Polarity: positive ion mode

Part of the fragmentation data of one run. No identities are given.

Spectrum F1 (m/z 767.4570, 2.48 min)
84.0480 500
102.0590 409
115.0919 551
129.1049 252
136.0813 999
226.1252 933
231.1024 292
249.1689 254
296.3022 264
389.1965 248

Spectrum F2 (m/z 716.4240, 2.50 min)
70.0677 396
84.0452 197
86.1020 231
102.0599 408
103.0609 135
115.0915 965
120.0848 999
226.1124 139
226.1266 371
231.1052 138

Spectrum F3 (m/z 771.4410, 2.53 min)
70.0691 281
84.0482 566
102.0594 860
115.0907 999
136.0809 458
226.1248 186
310.3187 164
454.2173 218
567.3027 274
730.3693 113

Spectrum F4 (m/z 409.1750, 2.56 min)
81.0771 158
86.0640 539
168.0011 164
207.1035 217
220.0539 999
235.1502 276
278.8966 171
338.8452 230
339.2614 381
366.0251 197

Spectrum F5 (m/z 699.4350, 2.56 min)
70.0690 283
84.0487 337
86.1001 394
102.0579 431
115.0910 999
197.1311 113
226.1254 495
231.1032 168
339.2105 139
645.4379 102

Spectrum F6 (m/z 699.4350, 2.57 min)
70.0689 381
84.0481 351
86.1010 402
102.0583 297
115.0905 999
197.1353 187
198.1268 171
226.1239 593
249.1662 157
570.3438 166

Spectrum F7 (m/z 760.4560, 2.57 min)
115.0908 355
136.0806 942
198.1302 211
226.1252 999
247.1125 187
249.1658 399
310.3196 268
389.1900 205
620.3248 201
717.4972 246

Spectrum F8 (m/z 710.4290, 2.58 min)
70.0679 277
84.0482 653
86.1017 109
102.0585 409
115.0910 999
226.1244 74
485.2715 118
517.3215 268
518.3135 82
680.3904 108

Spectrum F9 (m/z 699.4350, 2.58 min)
70.0686 249
84.0491 252
86.1011 267
102.0591 444
115.0913 999
136.0831 150
226.1265 444
231.1030 131
339.2123 200
645.4421 137

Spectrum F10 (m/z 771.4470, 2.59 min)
70.0682 241
84.0482 636
84.0842 280
102.0592 999
115.0908 779
129.1072 363
136.0791 825
185.1373 403
226.1262 274
567.3047 196

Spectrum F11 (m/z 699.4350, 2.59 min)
70.0689 411
84.0480 334
86.1007 305
102.0600 477
115.0912 999
141.1034 133
196.1528 147
198.1340 186
226.1266 497
339.2128 131

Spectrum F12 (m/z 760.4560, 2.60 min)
70.0686 257
84.0486 382
86.1017 185
102.0598 450
115.0912 956
136.0804 999
203.1088 203
226.1256 772
249.1693 291
310.3125 189

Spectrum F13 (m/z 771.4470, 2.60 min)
70.0699 517
84.0503 584
84.0838 618
86.1010 517
102.0602 998
115.0913 999
129.1093 482
136.0790 692
185.1338 476
226.1274 497

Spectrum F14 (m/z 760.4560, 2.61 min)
70.0679 277
84.0474 542
86.0996 279
102.0604 294
115.0913 844
136.0805 999
226.1265 782
231.1065 176
247.1180 152
249.1692 200

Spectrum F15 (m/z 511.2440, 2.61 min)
91.0579 61
117.0718 47
119.0581 50
136.0770 43
155.0903 43
363.2034 156
364.2000 55
389.2051 40
407.2299 999
408.2359 187

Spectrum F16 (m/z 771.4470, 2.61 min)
84.0493 982
84.0847 315
102.0592 820
115.0915 977
129.1062 740
136.0811 999
140.1120 244
185.1355 371
226.1254 316
264.1370 231

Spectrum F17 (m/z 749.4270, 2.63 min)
70.0695 257
84.0494 826
102.0600 999
115.0912 859
120.0850 395
208.1199 122
438.2231 341
548.3782 138
551.3073 365
552.3107 209

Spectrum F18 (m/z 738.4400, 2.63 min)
70.0693 339
84.0485 378
86.1009 230
102.0587 506
115.0906 999
120.0851 767
226.1254 613
231.1191 167
249.1639 132
282.2877 180

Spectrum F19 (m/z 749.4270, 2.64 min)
70.0676 237
84.0491 761
102.0591 999
115.0903 969
120.0853 479
226.1251 206
282.2878 238
291.1595 183
438.2216 301
551.3083 273

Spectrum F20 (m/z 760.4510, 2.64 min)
84.0486 331
86.1013 191
102.0592 353
115.0913 827
119.0580 187
136.0810 698
226.1233 999
231.1085 241
249.1644 274
523.2722 232

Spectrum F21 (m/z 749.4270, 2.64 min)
70.0697 261
84.0480 648
102.0585 905
115.0910 999
120.0850 390
226.1267 169
282.2845 288
438.2209 348
551.3056 311
552.3195 185

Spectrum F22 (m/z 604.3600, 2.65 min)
244.1057 178
295.2877 103
438.2957 103
439.2934 112
440.2884 124
442.3040 405
443.3047 211
457.2880 461
458.2923 184
604.3600 999

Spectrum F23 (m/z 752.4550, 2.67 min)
70.0685 350
84.0488 393
102.0592 496
115.0910 999
136.0803 843
169.1378 209
198.1334 190
226.1249 714
249.1658 200
620.3199 183

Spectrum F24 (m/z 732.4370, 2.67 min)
70.0687 217
84.0466 132
102.0581 415
115.0912 999
136.0814 179
214.1577 153
226.1263 258
227.1252 113
336.1644 115
517.3058 167

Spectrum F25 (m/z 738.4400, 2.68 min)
70.0691 334
84.0477 362
86.1009 190
102.0603 470
115.0908 999
120.0852 652
226.1262 696
231.1127 183
249.1720 251
282.2890 216

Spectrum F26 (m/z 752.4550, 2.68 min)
70.0683 454
84.0487 496
86.1011 265
102.0586 393
115.0903 965
136.0806 999
226.1249 803
231.1051 305
247.1166 284
249.1661 409

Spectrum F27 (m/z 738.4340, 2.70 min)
70.0695 328
84.0486 592
86.1007 283
102.0595 340
115.0915 999
120.0860 597
226.1262 789
249.1644 183
278.1568 170
689.4792 143

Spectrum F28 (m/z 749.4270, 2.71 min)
84.0489 358
102.0567 302
115.0911 999
120.0865 209
136.0803 613
198.1306 195
226.1245 267
249.1687 196
551.3018 176
620.3163 145

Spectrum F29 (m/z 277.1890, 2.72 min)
123.0508 146
129.0733 89
131.0909 86
133.9169 125
149.9109 97
179.1127 890
180.1166 108
219.1473 152
235.1771 999
236.1807 100

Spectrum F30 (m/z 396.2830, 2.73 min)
81.0392 71
91.0589 71
116.0368 165
142.0526 999
145.1018 100
147.0905 61
152.0641 75
172.1232 56
296.3263 184
387.1620 102

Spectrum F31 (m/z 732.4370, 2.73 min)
70.0683 339
84.0488 856
86.1008 267
102.0586 972
115.0909 999
226.1244 456
282.2881 398
404.2363 400
517.3278 299
548.3856 291

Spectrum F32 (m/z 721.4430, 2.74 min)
70.0684 323
84.0483 371
86.0999 321
102.0598 409
115.0907 999
136.0808 131
198.1308 161
226.1258 683
282.2878 194
339.2104 132

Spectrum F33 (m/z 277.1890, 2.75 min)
123.0487 111
131.0896 80
149.9098 86
159.0849 77
179.1128 957
180.1158 103
217.1651 119
219.1458 109
235.1769 999
236.1806 137

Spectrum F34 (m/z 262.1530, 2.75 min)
173.0899 43
186.0971 112
187.1049 138
202.1323 43
203.1377 150
206.0885 41
232.1042 155
246.1203 999
247.1257 363
262.1519 288

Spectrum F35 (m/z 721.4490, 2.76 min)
70.0687 318
84.0486 376
86.0998 511
102.0589 394
115.0909 999
141.1074 165
198.1301 137
226.1258 694
249.1655 174
282.2891 208

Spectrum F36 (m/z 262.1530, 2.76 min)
146.0678 38
146.1003 46
186.0967 133
187.1053 169
188.1094 51
203.1354 135
232.1048 149
246.1204 999
247.1268 362
262.1520 283

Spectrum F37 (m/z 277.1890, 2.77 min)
91.0573 130
123.0486 134
133.9168 102
163.0817 93
179.1124 999
180.1155 92
217.1647 97
219.1451 103
235.1770 990
236.1789 117

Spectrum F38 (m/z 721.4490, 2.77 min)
70.0689 439
84.0481 496
86.1011 555
102.0590 338
115.0906 999
136.0814 126
226.1240 671
231.1036 136
282.2880 162
689.4689 135

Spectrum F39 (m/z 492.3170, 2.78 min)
137.0739 492
138.0770 50
152.0379 25
194.0446 31
248.1055 57
290.1265 66
308.1322 171
350.2408 119
378.2326 115
492.3143 999

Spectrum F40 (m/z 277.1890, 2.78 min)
123.0500 97
131.0877 102
132.9085 135
133.9151 242
149.9095 92
150.9155 126
151.9232 123
179.1117 888
235.1765 999
236.1837 118

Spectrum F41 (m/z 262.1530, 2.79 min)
186.0965 140
187.1056 112
188.1099 51
202.1300 50
203.1363 139
232.1043 149
246.1198 999
247.1238 359
248.1306 47
262.1508 182

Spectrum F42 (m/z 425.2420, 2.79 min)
77.0370 96
136.0703 144
217.1274 136
224.1193 209
259.1037 487
322.3149 93
347.8383 175
365.8342 201
407.2336 141
425.2454 999

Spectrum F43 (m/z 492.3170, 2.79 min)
137.0732 672
152.0359 41
194.0476 44
249.0876 57
266.1190 43
290.1157 66
308.1296 60
350.2377 69
378.2473 50
492.3162 999

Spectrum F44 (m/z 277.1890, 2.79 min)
115.0583 133
132.9076 461
133.9156 586
135.0840 166
149.9146 359
163.0823 127
167.9180 156
179.1133 999
217.1674 154
235.1770 859

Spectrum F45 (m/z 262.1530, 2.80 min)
146.1012 93
186.0979 77
187.1067 194
202.1283 75
203.1379 243
206.0815 70
232.1029 162
246.1180 999
247.1264 414
262.1523 314

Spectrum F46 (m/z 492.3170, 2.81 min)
137.0729 366
266.1196 29
267.1213 29
290.1198 81
308.1266 59
350.2409 67
351.2498 27
378.2363 95
395.2636 26
492.3148 999

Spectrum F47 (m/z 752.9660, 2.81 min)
84.0473 355
86.1015 344
102.0585 639
115.0905 946
124.1110 283
136.0796 999
169.1409 304
183.1550 938
211.1508 518
249.1668 674

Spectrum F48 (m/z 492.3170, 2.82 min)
137.0736 544
138.0755 92
147.0540 27
152.0345 32
290.1230 93
308.1267 137
350.2359 146
378.2269 96
390.0793 32
492.3140 999

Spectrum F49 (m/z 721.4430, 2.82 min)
84.0476 473
86.1001 474
101.0745 190
102.0606 331
115.0908 999
169.1102 232
198.1338 250
226.1260 718
302.1244 241
570.3343 190

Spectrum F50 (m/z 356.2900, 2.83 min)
74.0643 913
81.0716 124
93.0740 187
95.0893 247
97.1039 113
102.0583 999
105.0715 86
107.0886 83
109.1057 155
120.0694 616

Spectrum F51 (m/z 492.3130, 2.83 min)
119.0633 53
137.0747 650
250.0029 98
290.1068 55
290.1285 62
308.1295 96
333.2184 62
378.2265 94
378.2458 169
492.3191 999

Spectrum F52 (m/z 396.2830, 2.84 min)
80.0518 82
81.0724 90
84.0493 261
124.0398 349
142.0532 999
147.0832 61
172.0891 63
195.0625 107
201.1754 63
378.2709 430

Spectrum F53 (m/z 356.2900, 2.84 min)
74.0639 999
81.0724 178
83.0884 109
84.0473 121
88.0433 128
95.0893 250
102.0587 997
107.0902 122
120.0693 644
273.8859 109

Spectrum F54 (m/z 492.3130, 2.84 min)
109.1053 85
121.0647 123
137.0736 975
211.1537 180
265.1240 81
329.8235 95
378.2161 148
378.2363 105
474.3106 77
492.3178 999

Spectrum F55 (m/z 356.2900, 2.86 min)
74.0641 903
81.0744 149
83.0878 62
84.0469 70
95.0906 136
96.0952 72
97.1054 61
102.0591 999
106.0527 71
120.0686 909

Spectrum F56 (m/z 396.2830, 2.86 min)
102.0528 152
105.0773 73
124.0440 120
142.0498 999
145.0999 56
295.2386 68
334.2845 218
360.2524 56
379.2658 188
396.2867 81

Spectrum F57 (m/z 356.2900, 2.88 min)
74.0630 999
83.0876 181
84.0446 216
93.0721 219
95.0898 314
102.0591 688
107.0902 105
109.1044 129
120.0695 823
292.2821 106

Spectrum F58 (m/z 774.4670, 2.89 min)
70.0689 294
84.0479 343
102.0595 476
115.0916 999
136.0800 604
198.1301 223
226.1263 678
249.1689 243
310.3183 225
620.3286 225

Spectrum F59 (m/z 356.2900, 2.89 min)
56.0528 156
74.0630 999
79.0579 190
81.0727 251
95.0886 250
102.0520 280
102.0607 433
109.1073 192
120.0687 695
135.1194 159

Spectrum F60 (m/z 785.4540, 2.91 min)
84.0483 650
86.1007 220
102.0586 999
115.0904 825
136.0803 644
226.1253 360
310.3196 116
440.3394 111
576.4156 112
758.3957 200

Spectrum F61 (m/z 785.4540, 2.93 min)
70.0687 281
84.0491 521
86.0994 203
102.0596 598
115.0910 999
136.0793 324
226.1262 277
311.3147 136
565.8457 139
595.3375 272

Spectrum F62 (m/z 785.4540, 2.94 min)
70.0696 245
84.0483 476
102.0591 672
115.0903 999
136.0835 228
140.1095 185
155.0747 152
185.1318 264
482.2543 162
595.3380 317

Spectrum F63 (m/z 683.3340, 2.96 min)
264.1003 32
290.1333 29
374.0194 33
383.2313 28
389.9287 31
418.3413 32
439.2183 84
456.7610 46
508.3614 171
683.3373 999

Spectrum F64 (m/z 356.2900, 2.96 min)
67.0590 198
74.0626 999
79.0583 128
84.0479 152
95.0905 350
102.0594 683
120.0701 726
121.1063 140
122.0952 132
209.8759 161

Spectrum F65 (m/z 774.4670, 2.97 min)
70.0677 457
84.0493 282
102.0611 260
115.0911 999
136.0805 875
226.1270 809
249.1702 205
389.1961 236
620.3228 271
732.3543 190

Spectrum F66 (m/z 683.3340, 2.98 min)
226.1251 81
236.1253 160
388.3804 89
408.3163 86
414.8717 101
457.2791 71
461.3481 84
508.3669 211
523.3903 81
683.3312 999

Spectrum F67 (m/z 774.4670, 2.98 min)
70.0690 152
84.0469 376
86.1005 230
115.0911 999
116.0774 277
135.0847 197
136.0800 541
184.0772 213
209.1172 276
226.1265 422

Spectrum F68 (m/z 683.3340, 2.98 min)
154.0931 114
362.1827 66
438.2805 120
508.3782 147
509.3729 71
517.3931 73
533.2078 182
570.3636 137
579.6865 66
683.3358 999

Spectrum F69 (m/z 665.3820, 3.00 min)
203.0604 218
389.2580 118
441.3259 152
442.3230 161
485.2925 97
485.3091 185
485.3278 112
486.3177 85
622.3877 90
665.3787 999

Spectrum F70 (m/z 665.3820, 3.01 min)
203.0587 213
390.2540 67
441.3221 171
485.3179 309
486.3143 84
487.3322 131
621.3911 343
622.3980 122
632.6870 52
665.3828 999

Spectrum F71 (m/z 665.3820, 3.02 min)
201.0436 81
203.0589 191
389.2498 125
441.3217 244
485.3126 400
486.3157 132
487.3270 148
621.3950 295
622.3978 136
665.3801 999

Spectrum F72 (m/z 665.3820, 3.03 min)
203.0607 174
389.2556 137
441.3221 127
485.3136 614
486.3152 131
487.3352 130
488.3329 82
621.3922 429
622.3930 204
665.3834 999

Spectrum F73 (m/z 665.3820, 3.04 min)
203.0599 187
389.2484 71
441.3196 220
459.3303 62
485.3154 449
486.3205 220
487.3247 85
621.3975 457
622.3982 165
665.3841 999

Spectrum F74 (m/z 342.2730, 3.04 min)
60.0485 128
69.0732 110
79.0584 186
81.0742 247
88.0437 276
91.0581 125
93.0727 260
95.0882 298
106.0532 999
107.0925 88

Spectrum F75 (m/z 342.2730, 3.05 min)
79.0572 300
81.0732 257
83.0885 98
88.0435 321
91.0570 133
93.0770 212
95.0897 476
106.0539 999
121.1057 111
135.1247 165

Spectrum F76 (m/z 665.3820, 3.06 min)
143.0930 56
203.0606 139
441.3255 178
443.3333 64
485.3153 435
486.3141 190
487.3211 123
621.3882 327
622.4025 102
665.3817 999

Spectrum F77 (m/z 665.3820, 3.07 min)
203.0601 214
389.2518 158
441.3326 206
442.3389 80
485.3137 439
486.3186 204
487.3299 112
621.3888 368
622.4056 121
665.3807 999

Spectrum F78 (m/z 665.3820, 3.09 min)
201.0408 79
203.0612 94
441.3252 148
485.3173 412
486.3196 116
487.3349 163
621.3905 433
622.3969 96
647.3728 107
665.3793 999

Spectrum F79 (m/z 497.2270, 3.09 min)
70.0648 225
186.1421 70
220.1185 77
235.1157 105
307.0676 156
347.1438 65
382.0462 84
392.1915 105
399.2595 65
497.2220 999

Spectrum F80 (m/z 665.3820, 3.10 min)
389.2514 86
441.3204 162
459.3345 84
485.3142 437
486.3196 134
487.3321 135
603.3776 127
621.3944 427
622.3916 251
665.3842 999

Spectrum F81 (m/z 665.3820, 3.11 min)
201.0412 82
203.0568 158
389.2450 64
441.3237 167
442.3324 104
485.3150 262
603.3808 87
621.3932 191
622.3876 198
665.3843 999

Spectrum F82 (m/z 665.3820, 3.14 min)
193.1105 67
298.1047 80
485.3135 177
487.3099 105
530.7253 222
603.3817 124
604.3942 115
621.3867 110
623.4067 199
665.3860 999

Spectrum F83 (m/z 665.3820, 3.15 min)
186.0467 151
203.0592 141
287.9388 147
433.2114 421
441.3140 208
485.5432 133
487.3315 109
488.3408 99
621.3931 334
665.3775 999

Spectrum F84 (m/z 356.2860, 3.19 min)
74.0633 891
81.0708 66
91.0608 149
93.0741 149
95.0899 117
102.0584 999
120.0704 430
121.1069 94
210.8867 70
274.2437 108

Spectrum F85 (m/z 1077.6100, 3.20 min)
136.0796 341
240.2764 999
265.2588 177
278.1214 204
341.3243 193
383.3367 270
396.3313 275
548.3995 167
559.3934 165
1042.5746 172

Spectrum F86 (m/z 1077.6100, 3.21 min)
136.0809 412
240.2745 999
278.1200 238
313.1233 184
341.3302 231
383.3330 174
396.3328 230
452.3592 210
497.3728 246
1043.5513 187

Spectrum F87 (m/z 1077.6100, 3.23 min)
136.0782 280
202.0932 248
240.2740 999
278.1178 429
341.3197 236
365.3345 235
396.3329 245
434.3455 310
497.3798 236
1024.5526 377

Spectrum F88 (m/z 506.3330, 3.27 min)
71.9193 58
137.0717 451
153.0184 64
248.1153 59
266.1070 79
308.1305 204
364.2470 78
407.7871 195
407.8123 78
506.3341 999

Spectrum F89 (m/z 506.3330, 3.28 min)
137.0739 325
141.0747 46
267.1481 43
308.1325 161
392.2509 89
392.2722 44
406.1237 55
425.7972 101
488.3323 52
506.3358 999

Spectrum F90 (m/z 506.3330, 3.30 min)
137.0729 541
152.0385 34
194.0462 26
248.1067 27
290.1220 59
308.1285 120
309.1282 28
364.2502 51
392.2484 50
506.3312 999

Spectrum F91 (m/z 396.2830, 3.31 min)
93.0720 70
95.0823 67
97.0353 59
119.0872 69
124.0389 233
142.0546 999
295.2234 77
298.2365 70
334.2820 158
378.2647 149

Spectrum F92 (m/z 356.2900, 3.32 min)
74.0640 999
79.0589 87
81.0735 135
84.0488 114
91.0572 88
93.0742 213
95.0902 213
102.0587 860
120.0701 880
121.1053 116

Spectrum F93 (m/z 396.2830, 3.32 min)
95.0844 163
119.0875 172
124.0396 246
142.0527 999
163.1067 61
295.2343 140
296.2448 71
334.2859 195
378.2740 127
396.2771 269

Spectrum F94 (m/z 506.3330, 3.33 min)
137.0747 330
138.0741 33
248.1039 36
266.1200 34
290.1137 46
308.1289 111
363.8063 24
364.2589 59
393.2570 30
506.3330 999

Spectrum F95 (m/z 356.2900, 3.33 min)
74.0640 999
79.0590 99
81.0732 182
84.0481 133
93.0743 181
95.0898 150
102.0591 791
107.0911 110
120.0702 796
121.1053 154

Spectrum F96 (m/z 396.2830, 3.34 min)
78.0471 95
119.0905 213
124.0424 109
135.0877 46
142.0529 999
295.2362 142
334.2840 70
335.1136 90
378.2764 71
396.2797 208

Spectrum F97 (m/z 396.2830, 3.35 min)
117.0742 63
119.0887 147
119.1545 44
124.0415 63
142.0512 999
144.0569 51
334.2619 62
334.2794 74
378.2617 141
396.2842 202

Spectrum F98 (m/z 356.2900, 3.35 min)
74.0641 733
79.0575 121
81.0728 118
84.0477 162
93.0731 241
95.0896 179
102.0590 994
107.0875 92
120.0696 999
121.1049 117

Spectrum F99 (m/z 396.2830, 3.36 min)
91.0576 137
119.0907 414
120.0943 126
142.0521 999
225.1032 92
289.8629 98
334.2785 107
360.2588 94
378.2679 155
396.2809 232

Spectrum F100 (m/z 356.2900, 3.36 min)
74.0638 972
81.0737 240
84.0480 136
91.0582 132
93.0733 254
95.0887 245
102.0590 999
120.0704 958
121.1064 126
135.1218 115

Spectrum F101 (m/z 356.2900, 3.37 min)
74.0637 999
79.0576 235
81.0728 148
84.0486 132
93.0741 159
95.0897 147
102.0600 736
107.0891 126
120.0701 734
121.1063 203

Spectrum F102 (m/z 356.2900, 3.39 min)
67.0584 173
74.0637 980
81.0764 168
84.0468 175
93.0742 213
95.0894 122
102.0599 999
120.0690 838
121.0730 101
121.1036 122

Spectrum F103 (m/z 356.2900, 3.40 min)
74.0645 759
79.0603 108
81.0745 160
83.0891 175
84.0460 160
93.0763 169
95.0913 236
102.0597 994
103.0626 124
120.0699 999

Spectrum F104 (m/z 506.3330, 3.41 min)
137.0734 999
138.0735 206
147.0566 79
152.0347 82
171.0430 58
258.8608 60
308.1278 329
359.7942 62
425.7968 140
506.3270 900

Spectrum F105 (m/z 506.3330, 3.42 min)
93.0686 83
137.0717 633
146.0888 62
147.1106 67
248.1048 72
266.1144 62
308.1252 161
392.2570 76
409.7935 67
506.3304 999

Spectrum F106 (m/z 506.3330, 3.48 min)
133.1103 54
137.0731 584
193.0648 50
229.8729 87
249.1245 73
308.1231 155
392.2511 68
405.2055 48
425.8310 55
506.3301 999

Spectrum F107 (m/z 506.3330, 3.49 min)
137.0743 508
138.0796 88
248.1040 70
290.1180 106
308.1190 170
322.2240 76
364.2623 124
392.2569 215
432.1949 74
506.3299 999

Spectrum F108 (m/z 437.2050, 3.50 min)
84.0461 30
86.0999 48
129.1075 27
170.0007 56
268.2654 65
303.1313 295
322.8051 29
360.8139 31
396.2480 32
437.2071 999

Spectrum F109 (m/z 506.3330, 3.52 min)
137.0723 665
138.0695 130
266.1265 78
290.1165 146
309.1408 82
356.0644 96
364.2664 121
392.2487 204
407.7957 222
506.3287 999

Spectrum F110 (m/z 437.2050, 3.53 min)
136.0773 163
177.0206 40
243.1179 41
276.2400 59
303.1296 96
305.1491 40
324.1141 36
369.0898 50
373.1354 36
437.2053 999

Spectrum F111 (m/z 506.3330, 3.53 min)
119.0529 59
137.0739 958
307.2242 83
308.1272 71
392.2495 153
393.2592 48
408.3010 54
445.8081 73
448.1660 58
506.3321 999

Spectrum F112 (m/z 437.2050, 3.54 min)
157.9254 44
208.1769 50
211.0826 49
225.0953 39
299.2627 37
303.1281 150
320.8662 46
345.8172 52
345.8299 41
437.2043 999

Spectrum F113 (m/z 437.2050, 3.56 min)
135.0049 255
155.0886 73
198.9191 62
204.0557 62
209.1686 64
258.9063 93
272.1078 73
303.1209 60
336.8681 60
437.2052 999

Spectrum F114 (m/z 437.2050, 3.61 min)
98.9916 226
107.0895 233
181.0098 100
182.1547 68
186.1354 68
210.1943 84
253.2825 88
259.0942 198
303.1278 123
437.2057 999

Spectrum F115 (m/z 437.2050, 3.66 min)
131.0957 23
135.0861 15
136.0819 15
142.0553 15
162.0991 18
199.1165 18
303.1296 107
415.1018 23
418.3070 21
437.2058 999

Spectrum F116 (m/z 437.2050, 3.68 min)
185.1372 31
235.1430 21
249.0214 13
303.1265 95
303.1636 19
365.2888 36
376.2888 13
399.8404 19
413.4706 17
437.2038 999

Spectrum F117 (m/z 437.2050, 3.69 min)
107.0169 30
119.0548 18
136.0731 18
212.2441 27
240.0760 18
303.1216 172
313.1855 29
328.8384 20
408.1881 60
437.2037 999

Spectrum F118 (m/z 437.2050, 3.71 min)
105.0571 46
131.0553 38
131.0919 43
231.9087 41
303.1249 165
304.1553 50
305.1422 55
337.2505 58
396.2469 48
437.2067 999
